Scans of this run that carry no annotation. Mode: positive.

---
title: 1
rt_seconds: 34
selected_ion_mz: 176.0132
masses: [84.958, 106.987, 116.934, 125.003, 134.995, 148.018, 156.960, 158.000, 159.090, 160.075, 163.971, 164.969, 167.004]
heights: [73, 27, 34, 39, 45, 27, 22, 58, 25, 100, 30, 32, 27]

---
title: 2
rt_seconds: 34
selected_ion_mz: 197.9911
masses: [114.952, 128.014, 128.987, 133.012, 140.984, 146.963, 156.960, 163.014, 163.965, 164.079, 174.973, 175.017, 175.978, 175.985, 176.010, 176.966, 179.988, 184.942, 188.969, 192.980, 194.981]
heights: [9, 7, 7, 11, 9, 11, 12, 10, 11, 8, 100, 9, 6, 9, 5, 14, 7, 9, 11, 14, 8]

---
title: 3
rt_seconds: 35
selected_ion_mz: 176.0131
masses: [99.000, 106.996, 122.022, 129.014, 129.050, 130.027, 132.037, 132.083, 145.024, 156.961, 158.003, 158.065, 160.072, 166.026, 166.989, 167.014, 176.013]
heights: [31, 59, 31, 15, 44, 35, 45, 45, 25, 28, 41, 31, 100, 39, 39, 32, 97]

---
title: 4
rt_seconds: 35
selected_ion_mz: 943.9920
masses: [275.111, 289.084, 325.237, 337.056, 395.787, 429.877, 478.852, 584.903, 610.514, 663.916, 688.830, 690.384, 692.890, 713.766, 726.184, 735.337, 748.622, 753.030, 765.294, 765.693, 771.701, 794.161, 807.445, 844.095, 844.741, 862.633, 889.828, 943.995]
heights: [6, 6, 4, 6, 5, 7, 6, 6, 5, 7, 5, 6, 5, 4, 13, 7, 5, 5, 8, 4, 5, 5, 7, 4, 8, 7, 5, 100]

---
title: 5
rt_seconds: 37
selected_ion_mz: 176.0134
masses: [84.957, 125.004, 125.968, 132.000, 154.953, 156.035, 156.959, 158.004, 158.989, 160.067, 167.026, 172.968]
heights: [38, 43, 49, 62, 49, 42, 45, 77, 34, 100, 43, 53]

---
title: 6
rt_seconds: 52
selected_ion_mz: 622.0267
masses: [145.996, 214.995, 243.942, 244.922, 246.919, 249.983, 268.898, 268.983, 269.931, 286.950, 287.917, 287.948, 288.925, 289.939, 318.800, 352.830, 395.996, 411.826, 428.877, 484.898, 500.006, 503.787, 517.973, 558.028, 563.743, 570.518, 608.532, 622.030]
heights: [7, 8, 7, 9, 14, 10, 9, 11, 8, 7, 8, 7, 7, 9, 9, 8, 11, 7, 7, 8, 8, 9, 11, 10, 7, 7, 7, 100]

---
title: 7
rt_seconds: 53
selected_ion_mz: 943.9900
masses: [333.104, 543.429, 626.609, 640.649, 667.221, 669.927, 672.916, 677.954, 732.679, 744.218, 744.394, 777.351, 777.627, 795.005, 809.578, 811.591, 845.022, 855.888, 873.669, 877.605, 902.006, 903.031, 907.521, 918.933, 922.018, 922.660, 941.019, 943.993]
heights: [9, 11, 3, 4, 5, 5, 4, 4, 6, 5, 7, 9, 5, 5, 3, 4, 3, 3, 4, 4, 4, 5, 6, 5, 5, 4, 7, 100]

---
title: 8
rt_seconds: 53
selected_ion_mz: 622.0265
masses: [186.976, 192.937, 203.988, 225.943, 229.922, 274.925, 287.949, 289.954, 290.918, 311.938, 346.184, 353.929, 373.953, 375.237, 391.962, 397.923, 413.962, 433.975, 436.737, 442.114, 448.338, 539.994, 550.886, 561.977, 566.367, 567.768, 596.949, 622.025]
heights: [4, 5, 6, 5, 5, 4, 8, 9, 5, 4, 6, 5, 5, 5, 4, 6, 7, 11, 4, 7, 4, 9, 7, 6, 5, 4, 6, 100]

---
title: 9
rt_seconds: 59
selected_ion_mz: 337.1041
masses: [107.087, 191.075, 217.978, 246.964, 270.918, 294.897, 295.878, 301.903, 307.226, 314.969, 317.023, 318.902, 319.295, 334.026, 335.131, 337.103]
heights: [2, 5, 4, 3, 5, 4, 4, 4, 3, 5, 3, 4, 4, 2, 3, 100]

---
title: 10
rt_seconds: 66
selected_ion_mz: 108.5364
masses: [87.005, 96.007, 99.011, 103.997]
heights: [29, 100, 31, 33]

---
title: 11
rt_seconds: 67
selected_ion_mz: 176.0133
masses: [84.958, 116.975, 119.056, 146.964, 147.000, 150.013, 153.956, 156.962, 157.959, 158.002, 161.015, 171.015, 172.968]
heights: [14, 16, 21, 15, 15, 12, 15, 94, 15, 100, 20, 20, 21]

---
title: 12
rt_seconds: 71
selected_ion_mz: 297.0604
masses: [86.097, 101.023, 105.034, 106.039, 118.032, 119.031, 141.976, 146.028, 163.037, 175.020, 194.027, 231.070, 232.925, 237.070, 242.890, 248.991, 249.939, 251.928, 262.938, 263.993, 277.070, 277.330, 280.060, 294.945]
heights: [11, 5, 100, 7, 6, 10, 6, 7, 12, 7, 4, 5, 7, 6, 7, 7, 7, 6, 6, 5, 8, 5, 6, 8]

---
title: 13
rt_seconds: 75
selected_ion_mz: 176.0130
masses: [84.961, 114.946, 117.034, 128.954, 133.979, 135.042, 141.957, 146.960, 150.022, 158.008, 163.984, 176.011]
heights: [37, 48, 35, 30, 50, 100, 37, 31, 35, 63, 65, 69]

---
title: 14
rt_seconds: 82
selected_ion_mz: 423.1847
masses: [83.050, 105.034, 145.048, 145.968, 147.046, 169.064, 177.126, 186.967, 210.009, 216.019, 220.096, 225.101, 226.117, 239.015, 261.137, 264.122, 269.052, 274.070, 276.967, 313.011, 319.112, 339.109, 362.025, 376.025, 390.894, 401.013, 405.411, 423.183]
heights: [3, 6, 3, 4, 8, 3, 3, 3, 3, 3, 4, 4, 3, 5, 3, 4, 4, 10, 3, 3, 4, 3, 4, 7, 3, 3, 3, 100]

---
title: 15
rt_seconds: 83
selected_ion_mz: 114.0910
masses: [90.944, 114.091]
heights: [4, 100]

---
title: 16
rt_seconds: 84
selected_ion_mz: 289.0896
masses: [81.034, 85.028, 105.008, 109.031, 127.039, 163.068, 175.027, 186.933, 188.969, 213.990, 228.052, 230.039, 231.044, 231.085, 232.044, 237.047, 243.911, 251.059, 264.911, 264.944, 267.004, 268.064, 268.947, 271.068, 271.280, 271.986, 287.148, 289.088]
heights: [7, 4, 5, 12, 22, 7, 7, 5, 5, 5, 4, 4, 5, 16, 4, 4, 6, 6, 6, 5, 7, 4, 5, 4, 6, 4, 6, 100]

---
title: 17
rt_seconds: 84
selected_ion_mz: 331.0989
masses: [84.050, 105.033, 106.036, 120.033, 123.044, 125.023, 143.002, 145.028, 147.045, 149.059, 149.097, 163.040, 177.050, 177.088, 189.017, 191.068, 221.078, 243.096, 258.890, 261.028, 276.783, 281.043, 297.061, 297.092, 298.077, 311.115, 311.246, 331.099]
heights: [9, 100, 13, 18, 11, 8, 8, 11, 11, 47, 10, 13, 17, 9, 7, 15, 9, 7, 8, 14, 7, 8, 25, 11, 7, 15, 8, 58]

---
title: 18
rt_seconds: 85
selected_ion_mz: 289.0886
masses: [109.090, 110.974, 114.974, 127.036, 143.001, 158.998, 180.946, 191.020, 193.001, 209.947, 211.017, 228.066, 229.083, 230.094, 231.008, 231.051, 246.903, 248.968, 258.065, 264.909, 265.019, 266.998, 270.081, 271.159, 283.061, 284.969, 285.017, 289.088]
heights: [8, 6, 10, 32, 10, 21, 6, 7, 7, 8, 10, 7, 11, 6, 6, 7, 6, 10, 9, 8, 15, 36, 12, 8, 8, 8, 32, 100]

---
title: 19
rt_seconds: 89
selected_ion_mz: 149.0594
masses: [84.958, 88.966, 105.034, 122.026, 124.997, 126.037, 130.007, 132.001, 133.987, 145.017, 149.058]
heights: [5, 7, 6, 9, 9, 10, 7, 8, 17, 14, 100]

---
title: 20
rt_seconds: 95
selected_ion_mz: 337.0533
masses: [99.037, 119.036, 125.004, 127.041, 145.033, 147.043, 148.184, 166.066, 175.105, 177.057, 199.025, 215.033, 220.986, 229.063, 240.010, 258.965, 265.059, 280.052, 290.982, 308.903, 309.898, 312.899, 316.064, 317.116, 323.998, 330.981, 335.116, 337.051]
heights: [8, 8, 9, 14, 7, 8, 13, 8, 10, 18, 7, 12, 7, 10, 7, 7, 8, 10, 7, 8, 7, 9, 8, 10, 10, 10, 11, 100]

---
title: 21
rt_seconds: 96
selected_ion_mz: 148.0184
masses: [97.010, 120.084, 120.962, 122.017, 136.068, 148.018]
heights: [11, 20, 12, 18, 24, 100]

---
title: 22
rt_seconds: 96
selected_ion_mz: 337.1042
masses: [115.075, 151.059, 159.022, 177.033, 187.019, 202.072, 206.031, 220.993, 233.049, 241.027, 244.092, 248.071, 253.885, 255.004, 256.042, 259.035, 266.996, 276.913, 277.125, 277.856, 294.880, 294.911, 312.923, 313.980, 319.949, 324.078, 334.078, 337.104]
heights: [4, 4, 4, 4, 5, 4, 5, 5, 5, 4, 4, 6, 6, 4, 6, 6, 4, 4, 5, 5, 4, 10, 4, 5, 4, 4, 4, 100]

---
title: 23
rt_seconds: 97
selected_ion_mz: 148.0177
masses: [78.997, 105.029, 107.090, 113.036, 117.087, 118.940, 119.052, 130.008, 138.973, 148.021]
heights: [24, 25, 42, 40, 37, 25, 41, 40, 35, 100]

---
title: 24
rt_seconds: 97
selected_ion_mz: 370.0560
masses: [104.998, 105.035, 121.027, 122.034, 145.026, 146.031, 147.044, 148.045, 171.107, 177.056, 178.054, 183.056, 193.033, 193.055, 201.004, 235.013, 254.027, 264.029, 268.004, 285.010, 297.000, 306.252, 326.072, 330.949, 335.008, 341.027, 344.009, 352.966]
heights: [6, 24, 6, 7, 25, 9, 100, 11, 7, 23, 7, 7, 6, 7, 9, 7, 7, 8, 6, 6, 6, 7, 8, 7, 7, 6, 6, 6]

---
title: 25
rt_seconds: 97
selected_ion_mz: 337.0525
masses: [105.034, 110.979, 127.045, 144.992, 150.064, 153.054, 187.016, 200.988, 214.053, 215.016, 231.050, 242.931, 252.267, 277.043, 278.918, 292.075, 294.916, 298.058, 301.158, 307.087, 312.926, 319.039, 320.038, 321.964, 326.057, 333.071, 334.033, 337.052]
heights: [3, 1, 3, 2, 1, 2, 1, 1, 1, 2, 2, 2, 2, 1, 1, 1, 3, 1, 1, 1, 2, 1, 1, 1, 1, 1, 1, 100]

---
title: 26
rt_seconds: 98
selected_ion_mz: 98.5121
masses: [87.007, 90.953, 96.009]
heights: [88, 16, 100]

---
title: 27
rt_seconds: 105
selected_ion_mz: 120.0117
masses: [96.994, 107.618, 120.011]
heights: [30, 4, 100]

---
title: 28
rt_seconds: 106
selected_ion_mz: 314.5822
masses: [76.022, 110.979, 119.033, 149.002, 149.058, 150.068, 154.082, 158.995, 159.095, 176.042, 177.038, 177.059, 207.063, 208.998, 222.943, 229.078, 236.057, 243.110, 246.064, 248.901, 257.083, 257.875, 261.892, 270.989, 293.951, 294.910, 304.101, 309.899]
heights: [10, 10, 21, 13, 100, 9, 11, 9, 13, 7, 8, 8, 19, 8, 9, 8, 12, 12, 9, 9, 8, 9, 9, 7, 9, 16, 8, 8]

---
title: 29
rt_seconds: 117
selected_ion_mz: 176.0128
masses: [134.941, 135.947, 145.026, 146.011, 148.048, 149.024, 156.962, 158.004, 161.045, 172.970, 176.009]
heights: [45, 100, 58, 63, 61, 37, 47, 84, 79, 87, 71]

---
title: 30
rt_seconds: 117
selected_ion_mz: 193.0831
masses: [91.050, 123.043, 140.006, 147.027, 164.945, 168.926, 179.064, 188.974, 193.080]
heights: [6, 6, 7, 11, 3, 6, 5, 3, 100]

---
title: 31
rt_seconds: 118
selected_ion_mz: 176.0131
masses: [101.116, 138.950, 141.952, 145.006, 145.026, 148.976, 150.016, 151.936, 152.054, 156.961, 158.000, 159.004, 174.053]
heights: [31, 38, 44, 20, 30, 30, 39, 20, 46, 31, 100, 77, 33]

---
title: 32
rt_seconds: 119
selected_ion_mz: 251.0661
masses: [95.082, 103.035, 120.080, 121.084, 136.074, 146.055, 148.070, 163.059, 180.920, 185.044, 188.069, 191.025, 194.951, 206.081, 206.962, 207.089, 208.086, 210.951, 213.016, 214.950, 216.932, 226.953, 232.922, 234.939, 235.164, 251.066]
heights: [9, 9, 48, 12, 9, 12, 10, 15, 8, 13, 31, 9, 9, 100, 9, 14, 7, 9, 15, 5, 9, 6, 9, 7, 7, 8]

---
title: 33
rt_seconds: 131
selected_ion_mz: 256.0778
masses: [98.975, 116.987, 119.084, 131.000, 144.981, 147.115, 158.996, 174.069, 177.005, 189.123, 191.023, 195.014, 201.005, 202.985, 207.137, 208.141, 213.081, 216.927, 219.021, 220.998, 229.057, 234.945, 236.070, 244.054, 244.996, 246.003, 252.948, 256.079]
heights: [8, 10, 10, 9, 7, 14, 13, 9, 19, 9, 19, 7, 14, 9, 100, 24, 7, 8, 16, 8, 10, 12, 8, 12, 33, 13, 10, 14]

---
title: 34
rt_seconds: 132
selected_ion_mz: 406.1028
masses: [85.028, 127.038, 153.017, 177.051, 221.925, 228.035, 237.021, 252.045, 255.039, 257.031, 261.049, 270.027, 273.045, 287.149, 303.079, 333.061, 334.084, 341.033, 354.078, 359.049, 359.259, 366.091, 377.040, 378.058, 381.855, 395.064, 397.044, 406.101]
heights: [18, 8, 9, 11, 5, 12, 11, 10, 5, 5, 9, 6, 6, 5, 8, 7, 8, 8, 7, 5, 5, 5, 7, 7, 5, 26, 8, 100]

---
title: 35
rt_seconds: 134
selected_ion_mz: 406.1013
masses: [75.045, 84.046, 85.031, 127.037, 145.098, 177.055, 180.994, 203.026, 210.042, 216.972, 224.035, 236.007, 237.024, 257.020, 283.110, 290.097, 297.000, 303.088, 304.090, 325.097, 326.072, 333.074, 363.083, 367.853, 384.023, 395.062, 395.984, 406.100]
heights: [10, 11, 17, 9, 9, 12, 11, 9, 10, 9, 11, 12, 17, 10, 9, 11, 9, 18, 11, 9, 9, 21, 10, 10, 13, 11, 11, 100]

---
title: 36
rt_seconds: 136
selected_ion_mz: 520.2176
masses: [103.056, 105.044, 121.062, 147.041, 152.108, 175.037, 176.042, 207.065, 208.070, 219.103, 257.084, 259.098, 320.133, 321.087, 325.125, 351.104, 362.088, 369.121, 393.103, 404.984, 436.346, 443.111, 453.122, 498.495, 507.505, 508.000, 517.091, 520.219]
heights: [3, 3, 8, 5, 16, 23, 4, 67, 18, 4, 3, 3, 3, 3, 4, 11, 3, 13, 3, 3, 3, 4, 3, 8, 11, 5, 4, 100]

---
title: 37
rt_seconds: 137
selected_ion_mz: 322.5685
masses: [85.027, 121.062, 122.068, 161.007, 170.011, 185.023, 197.024, 200.023, 207.040, 209.022, 215.029, 228.036, 236.022, 245.046, 246.047, 251.042, 254.046, 256.083, 257.051, 266.053, 281.082, 299.090, 311.061, 312.068, 313.078, 314.068, 316.946, 320.069]
heights: [19, 11, 9, 9, 15, 12, 15, 9, 11, 16, 15, 9, 11, 23, 12, 16, 17, 9, 10, 13, 33, 17, 100, 23, 12, 13, 9, 82]

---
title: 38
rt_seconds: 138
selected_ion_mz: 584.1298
masses: [283.059, 313.071, 314.077, 337.093, 351.024, 369.027, 375.046, 379.078, 387.041, 391.033, 399.039, 405.044, 417.048, 429.052, 433.113, 435.067, 437.080, 443.054, 455.099, 456.096, 467.098, 489.063, 518.115, 518.621, 519.101, 524.107, 565.157, 584.133]
heights: [25, 65, 12, 9, 13, 14, 13, 12, 33, 13, 23, 17, 18, 10, 21, 15, 13, 13, 48, 20, 10, 20, 9, 9, 9, 9, 27, 100]

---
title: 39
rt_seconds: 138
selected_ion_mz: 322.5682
masses: [117.140, 128.962, 134.949, 139.115, 157.054, 177.006, 189.013, 196.019, 211.063, 213.039, 216.033, 222.040, 229.986, 237.037, 243.910, 245.041, 251.038, 253.973, 255.059, 257.143, 266.047, 269.899, 279.034, 281.080, 284.061, 313.074, 314.076, 320.066]
heights: [15, 10, 13, 10, 12, 9, 10, 10, 15, 14, 11, 12, 10, 12, 16, 42, 19, 11, 10, 10, 17, 16, 10, 45, 15, 24, 32, 100]

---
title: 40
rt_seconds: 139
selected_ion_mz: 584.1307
masses: [97.029, 271.137, 290.999, 310.085, 313.068, 325.103, 335.055, 353.104, 371.819, 385.206, 387.031, 399.048, 405.050, 415.097, 418.934, 433.120, 435.051, 455.078, 459.054, 489.064, 516.954, 518.174, 518.603, 526.169, 540.173, 559.755, 581.173, 584.133]
heights: [28, 35, 34, 32, 37, 29, 42, 68, 28, 27, 30, 33, 28, 33, 27, 27, 28, 36, 32, 28, 30, 32, 27, 28, 36, 36, 43, 100]

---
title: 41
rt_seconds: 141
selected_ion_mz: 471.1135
masses: [105.014, 129.053, 162.031, 190.029, 191.080, 201.098, 203.104, 207.067, 208.035, 221.112, 223.059, 224.062, 245.101, 245.122, 258.038, 273.141, 291.158, 299.095, 309.864, 316.846, 322.885, 325.137, 395.826, 432.433, 451.167, 468.958, 469.120, 471.115]
heights: [11, 10, 17, 19, 33, 11, 29, 12, 19, 17, 100, 38, 11, 12, 10, 36, 23, 10, 12, 14, 11, 17, 10, 13, 15, 12, 12, 18]

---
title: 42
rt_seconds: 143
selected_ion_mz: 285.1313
masses: [85.028, 152.054, 161.059, 169.052, 169.194, 181.058, 191.966, 194.991, 208.067, 213.063, 214.067, 227.032, 232.966, 233.106, 234.958, 243.096, 244.069, 244.947, 244.992, 247.245, 254.040, 255.174, 259.083, 262.937, 263.070, 265.110, 283.278, 285.133]
heights: [6, 6, 7, 4, 6, 5, 6, 3, 3, 6, 7, 6, 7, 5, 5, 6, 3, 6, 5, 5, 6, 6, 6, 9, 10, 7, 4, 100]

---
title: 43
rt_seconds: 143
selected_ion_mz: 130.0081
masses: [74.939, 78.996, 88.958, 88.983, 102.012, 118.008, 120.024, 122.021, 126.999, 130.009]
heights: [23, 98, 36, 45, 12, 27, 59, 40, 38, 100]

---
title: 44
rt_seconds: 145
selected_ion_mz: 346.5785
masses: [81.029, 122.057, 148.036, 149.021, 158.929, 165.804, 170.958, 177.053, 178.053, 181.041, 187.209, 199.143, 201.008, 214.995, 217.017, 217.985, 237.001, 243.170, 253.000, 261.181, 287.056, 287.980, 288.052, 302.313, 312.158, 317.294, 326.070, 337.056]
heights: [14, 11, 7, 9, 13, 10, 13, 19, 7, 10, 10, 7, 9, 10, 9, 8, 12, 20, 7, 8, 100, 9, 19, 9, 7, 10, 24, 7]

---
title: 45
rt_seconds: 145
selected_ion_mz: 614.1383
masses: [85.025, 129.057, 147.054, 177.050, 242.157, 287.016, 287.054, 288.057, 303.054, 303.088, 304.090, 325.011, 343.015, 346.108, 361.025, 362.028, 367.080, 379.032, 395.155, 423.170, 449.107, 549.095, 551.083, 595.163, 596.171, 611.166, 611.230, 614.138]
heights: [7, 5, 5, 13, 6, 6, 100, 13, 9, 37, 11, 7, 9, 6, 26, 8, 7, 24, 5, 5, 17, 5, 6, 16, 12, 6, 8, 20]

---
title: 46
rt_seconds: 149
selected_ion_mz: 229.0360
masses: [85.028, 97.027, 109.028, 127.037, 131.041, 133.069, 144.961, 147.041, 157.063, 158.065, 161.011, 163.036, 164.039, 173.062, 175.041, 176.044, 184.961, 185.059, 186.953, 187.042, 189.051, 209.085, 211.070, 213.051, 214.066, 215.029, 218.043, 229.037]
heights: [29, 28, 67, 56, 30, 32, 25, 34, 23, 32, 32, 34, 23, 43, 100, 25, 26, 23, 30, 55, 34, 30, 34, 48, 30, 36, 31, 79]

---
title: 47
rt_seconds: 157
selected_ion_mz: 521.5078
masses: [121.100, 139.113, 148.077, 160.075, 177.053, 185.023, 189.087, 252.003, 253.071, 299.105, 328.177, 352.122, 356.146, 367.376, 395.486, 428.230, 466.786, 473.063, 479.236, 498.494, 498.678, 499.508, 507.498, 508.000, 518.201, 519.025, 519.145, 519.274]
heights: [19, 11, 13, 44, 13, 12, 12, 10, 10, 15, 10, 10, 11, 12, 12, 11, 10, 10, 12, 57, 15, 12, 57, 16, 10, 13, 13, 100]

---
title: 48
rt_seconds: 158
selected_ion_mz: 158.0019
masses: [106.978, 106.991, 116.978, 125.003, 133.979, 134.940, 134.984, 135.047, 142.986, 152.999, 158.005]
heights: [16, 33, 26, 100, 14, 10, 18, 10, 49, 14, 54]

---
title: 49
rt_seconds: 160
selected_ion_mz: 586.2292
masses: [147.041, 160.072, 163.084, 174.089, 175.015, 175.040, 175.094, 176.044, 177.057, 200.108, 207.068, 208.069, 218.088, 218.117, 228.103, 319.138, 336.141, 338.120, 344.149, 375.840, 380.171, 381.171, 382.178, 427.079, 503.588, 583.302, 584.239, 586.227]
heights: [4, 2, 4, 4, 2, 20, 4, 3, 2, 7, 25, 7, 2, 24, 5, 2, 7, 2, 3, 3, 100, 21, 4, 2, 2, 2, 3, 85]

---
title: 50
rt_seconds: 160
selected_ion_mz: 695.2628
masses: [160.976, 225.039, 243.054, 263.096, 264.989, 281.106, 299.115, 300.119, 301.118, 317.126, 323.115, 341.128, 367.099, 369.120, 385.117, 388.049, 403.128, 404.130, 471.120, 472.111, 487.233, 489.128, 490.123, 505.254, 506.258, 523.260, 591.251, 609.265]
heights: [11, 7, 15, 24, 10, 59, 100, 17, 7, 44, 7, 15, 7, 8, 35, 6, 33, 6, 20, 8, 12, 9, 7, 21, 7, 26, 20, 13]

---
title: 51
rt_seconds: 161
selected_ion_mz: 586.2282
masses: [161.131, 173.084, 175.039, 177.021, 177.052, 194.053, 194.103, 207.065, 208.064, 209.077, 216.103, 218.114, 228.102, 232.928, 233.027, 263.116, 279.030, 318.116, 336.054, 336.138, 344.983, 380.171, 381.121, 381.166, 405.497, 410.168, 416.212, 586.228]
heights: [4, 5, 5, 4, 19, 4, 4, 19, 6, 5, 5, 25, 8, 4, 9, 4, 5, 4, 4, 6, 5, 100, 4, 6, 5, 4, 4, 72]

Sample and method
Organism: Citrus sinensis
Acquired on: maXis 4G
Preparation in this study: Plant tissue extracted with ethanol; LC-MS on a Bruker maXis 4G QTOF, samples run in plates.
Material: Leaf
Genotype: rootstock: Sour Orange
Strain: Parson Brown
Health: Sick
Hlb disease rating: 4
Study: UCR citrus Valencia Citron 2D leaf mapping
